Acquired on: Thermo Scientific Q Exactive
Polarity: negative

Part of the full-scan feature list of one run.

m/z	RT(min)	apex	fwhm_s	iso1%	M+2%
124.051	3.79	3.3e5	6	-	-
132.992	3.79	3.2e4	114	-	-
187.107	3.80	3.5e4	75	-	-
122.035	3.80	3.4e4	145	-	-
130.135	3.83	1.7e5	9	-	-
72.009	3.83	3.8e4	70	-	-
103.004	3.84	2.2e5	47	-	-
81.953	3.84	9.9e4	10	-	-
83.001	3.86	5.5e4	10	-	-
243.010	3.87	1.5e5	180	-	-
521.033	3.87	8.1e4	9	-	-
251.018	3.87	5.4e4	10	-	-
111.947	3.87	5.2e4	15	-	-
187.003	3.87	3.9e4	16	-	-
341.979	3.87	3.2e4	10	-	-
135.030	3.87	3.1e4	11	-	-
125.007	3.88	3.7e5	13	-	-
150.023	3.88	1.9e5	11	-	-
646.048	3.88	3.9e4	5	-	-
396.018	3.88	3.4e4	16	-	-
106.981	3.89	1.2e5	13	-	-
499.051	3.89	6.0e4	7	-	-
142.925	3.89	3.8e4	63	-	-
183.992	3.89	3.6e4	123	-	-
114.936	3.90	1.8e5	2	-	-
418.001	3.90	1.1e5	23	-	-
120.018	3.90	4.3e4	7	-	-
176.093	3.91	3.0e5	27	9	-
125.004	3.91	1.7e5	16	-	-
124.991	3.91	1.3e5	14	-	-
273.000	3.91	8.0e4	22	-	-
163.040	3.91	7.3e4	48	-	-
119.050	3.91	6.5e4	26	-	-
543.015	3.91	5.5e4	13	-	-
187.072	3.91	5.1e4	14	-	-
137.987	3.91	4.9e4	15	-	-
353.007	3.91	4.3e4	35	-	-
564.997	3.91	4.1e4	19	-	-
272.007	3.91	3.6e4	25	-	-
250.025	3.91	3.5e4	7	-	-
140.963	3.92	2.0e5	4	-	-
119.934	3.92	4.3e4	7	-	-
125.014	3.92	3.8e4	17	-	-
164.035	3.93	2.4e5	45	-	-
141.070	3.94	2.1e5	5	-	-
120.018	3.94	4.3e4	6	-	-
119.935	3.96	3.6e4	4	-	-
208.025	3.97	4.7e4	42	-	-
138.020	3.98	3.1e5	178	-	-
83.001	3.98	5.4e4	8	-	-
83.049	3.98	5.3e4	4	-	-
167.010	3.99	3.5e5	37	-	-
183.005	3.99	3.4e5	42	-	-
211.000	3.99	1.4e5	36	-	-
140.964	4.00	2.0e5	5	-	-
114.936	4.00	2.0e5	7	-	-
123.989	4.01	3.5e4	15	-	-
116.032	4.05	5.7e4	8	-	-
327.063	4.05	4.7e4	26	-	-
141.071	4.06	2.4e5	7	-	-
116.112	4.07	6.9e4	13	-	-
123.963	4.10	2.5e5	5	-	-
114.936	4.11	2.2e5	7	-	-
262.070	4.11	7.6e4	39	-	-
140.963	4.12	2.6e5	5	-	-
310.997	4.12	5.8e4	38	-	-
120.035	4.13	3.0e5	180	-	-
116.032	4.13	9.4e4	5	-	-
376.968	4.13	3.6e4	47	-	-
168.013	4.14	1.4e5	29	-	-
148.906	4.14	1.0e5	19	-	-
123.989	4.16	5.8e4	24	-	-
114.936	4.17	2.2e5	3	-	-
116.112	4.17	1.1e5	4	-	-
130.135	4.17	4.8e4	22	-	-
167.016	4.19	5.3e4	29	-	-
130.040	4.20	3.9e4	27	-	-
148.906	4.21	1.1e5	4	-	-
141.071	4.23	2.9e5	13	-	-
159.939	4.24	1.3e5	65	-	-
182.922	4.25	1.0e5	17	-	-
222.016	4.26	2.2e5	39	-	-
182.920	4.26	5.6e4	11	-	-
226.019	4.26	4.8e4	23	-	-
151.023	4.28	4.2e4	22	-	-
226.012	4.30	3.6e4	21	-	-
140.963	4.31	2.6e5	7	-	-
161.884	4.34	4.4e4	15	-	-
124.052	4.35	3.1e5	4	-	-
210.016	4.35	8.4e4	23	-	-
253.031	4.35	7.3e4	33	-	-
221.100	4.35	4.3e4	15	-	-
155.083	4.35	3.2e4	9	-	-
222.096	4.36	8.1e4	16	-	-
368.156	4.36	3.9e4	21	-	-
135.971	4.37	2.1e5	37	-	-
148.906	4.37	2.0e5	7	-	-
140.963	4.38	2.9e5	4	-	-
118.005	4.39	3.5e4	119	-	-
163.015	4.39	3.2e4	44	-	-
123.963	4.40	3.8e5	7	-	-
116.031	4.40	3.4e5	7	-	-
195.051	4.40	2.7e5	49	-	-
122.025	4.40	8.7e4	103	-	-
102.020	4.40	8.5e4	11	-	-
347.171	4.40	5.5e4	15	-	-
119.947	4.40	4.8e4	24	-	-
117.078	4.40	4.2e4	12	-	-
196.025	4.40	4.0e4	24	-	-
151.051	4.40	4.0e4	34	-	-
230.103	4.40	3.8e4	17	-	-
426.198	4.40	3.7e4	23	-	-
176.984	4.40	3.5e4	27	-	-
212.031	4.40	3.5e4	12	-	-
191.108	4.40	3.4e4	48	-	-
260.122	4.40	3.4e4	37	-	-
153.982	4.40	3.2e4	12	-	-
265.075	4.41	1.5e5	21	-	-
190.036	4.41	1.3e5	10	-	-
187.003	4.41	1.2e5	10	-	-
180.030	4.41	9.9e4	45	-	-
291.145	4.41	8.3e4	39	-	-
363.203	4.41	7.6e4	10	-	-
148.041	4.41	6.5e4	44	-	-
139.015	4.41	6.4e4	23	-	-
146.025	4.41	6.3e4	95	-	-
83.049	4.41	6.0e4	22	-	-
301.166	4.41	5.6e4	23	-	-
375.202	4.41	5.3e4	8	-	-
299.150	4.41	5.2e4	11	-	-
321.155	4.41	4.9e4	12	-	-
153.092	4.41	4.0e4	15	-	-
345.155	4.41	4.0e4	8	-	-
329.161	4.41	3.8e4	11	-	-
287.150	4.41	3.8e4	18	-	-
373.187	4.41	3.7e4	11	-	-
419.229	4.41	3.6e4	14	-	-
110.976	4.41	3.3e4	11	-	-
245.139	4.41	3.2e4	15	-	-
259.155	4.41	3.2e4	8	-	-
151.076	4.41	3.1e4	9	-	-
164.042	4.42	2.1e5	33	-	-
127.040	4.42	1.5e5	178	-	-
161.082	4.42	1.0e5	25	-	-
103.025	4.42	1.0e5	45	-	-
317.160	4.42	9.9e4	12	-	-
95.025	4.42	9.6e4	135	-	-
273.134	4.42	8.2e4	26	-	-
165.030	4.42	7.8e4	12	-	-
331.176	4.42	7.5e4	11	-	-
281.098	4.42	7.2e4	11	-	-
275.150	4.42	6.9e4	11	-	-
315.145	4.42	6.0e4	11	-	-
281.108	4.42	5.6e4	14	-	-
83.001	4.42	5.6e4	11	-	-
198.954	4.42	5.5e4	15	-	-
335.171	4.42	5.4e4	21	-	-
125.061	4.42	5.1e4	15	-	-
167.071	4.42	4.9e4	148	-	-
307.140	4.42	4.6e4	18	-	-
177.092	4.42	4.4e4	22	-	-
379.197	4.42	4.3e4	12	-	-
405.213	4.42	4.1e4	12	-	-
205.004	4.42	3.7e4	6	-	-
139.051	4.42	3.7e4	14	-	-
163.988	4.42	3.6e4	22	-	-
357.192	4.42	3.5e4	10	-	-
200.023	4.42	3.5e4	30	-	-
207.990	4.42	3.5e4	45	-	-
387.202	4.42	3.3e4	7	-	-
393.213	4.42	3.2e4	12	-	-
138.988	4.43	2.6e5	19	-	-
113.061	4.43	2.6e5	11	-	-
155.071	4.43	2.4e5	17	-	-
97.066	4.43	2.1e5	17	-	-
148.906	4.43	2.0e5	3	-	-
185.082	4.43	2.0e5	179	-	-
135.045	4.43	1.5e5	181	-	-
117.069	4.43	1.1e5	14	-	-
163.024	4.43	9.2e4	9	-	-
161.885	4.43	7.4e4	13	-	-
95.050	4.43	5.9e4	11	-	-
178.089	4.43	5.8e4	12	-	-
257.139	4.43	4.9e4	14	-	-
199.009	4.43	4.5e4	16	-	-
110.036	4.43	4.3e4	42	-	-
195.077	4.43	4.0e4	22	-	-
271.119	4.43	3.9e4	18	-	-
421.244	4.43	3.5e4	13	-	-
219.124	4.43	3.4e4	12	-	-
231.124	4.43	3.2e4	13	-	-
195.103	4.43	3.1e4	6	-	-
88.040	4.43	3.1e4	75	-	-
143.991	4.44	2.7e5	12	-	-
198.075	4.44	2.7e5	33	-	-
114.056	4.44	2.7e5	22	-	-
259.119	4.44	2.4e5	40	-	-
166.014	4.44	2.2e5	42	-	-
177.077	4.44	1.7e5	20	-	-
277.129	4.44	1.6e5	23	-	-
